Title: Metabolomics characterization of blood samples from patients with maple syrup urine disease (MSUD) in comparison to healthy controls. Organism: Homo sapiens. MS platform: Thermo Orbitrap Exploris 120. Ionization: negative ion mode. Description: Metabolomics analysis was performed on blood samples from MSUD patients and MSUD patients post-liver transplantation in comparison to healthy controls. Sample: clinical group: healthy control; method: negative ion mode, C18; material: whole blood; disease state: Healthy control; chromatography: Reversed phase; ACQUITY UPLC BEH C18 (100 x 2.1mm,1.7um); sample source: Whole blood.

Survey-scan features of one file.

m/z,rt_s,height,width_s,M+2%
367.216,135,1.4e5,1,-
437.274,135,8.5e4,9,-
66.928,135,7.6e4,2,-
395.267,135,7.6e4,5,-
385.238,135,6.6e4,2,-
516.160,135,5.7e4,4,-
684.350,135,5.5e4,1,-
359.242,135,5.3e4,4,-
605.321,135,4.9e4,3,-
885.670,135,4.7e4,1,-
162.030,135,4.4e4,4,-
251.202,135,3.9e5,3,-
424.178,135,2.2e5,2,-
468.333,135,1.4e5,2,-
240.059,135,9.9e4,5,-
377.253,135,9.8e4,4,-
419.317,135,7.3e4,2,-
535.400,135,7.0e4,7,-
452.278,135,7.0e4,2,-
437.177,135,6.7e4,2,-
177.038,135,5.8e4,5,-
456.333,135,4.9e4,2,-
482.349,135,7.3e5,3,-
552.331,135,5.4e5,4,-
223.028,135,2.4e5,4,-
299.202,135,2.4e5,3,-
367.231,135,1.6e5,5,-
315.235,135,1.2e5,3,-
439.125,135,1.2e5,2,-
422.328,135,9.8e4,4,-
361.187,135,9.1e4,4,-
406.245,135,8.4e4,2,-
445.224,135,7.2e4,2,-
671.475,135,6.9e4,3,-
700.529,135,6.2e4,11,-
582.281,135,6.0e4,2,-
84.800,135,5.6e4,3,-
173.118,135,4.9e4,3,-
515.162,135,4.9e4,2,-
830.497,135,4.8e4,5,-
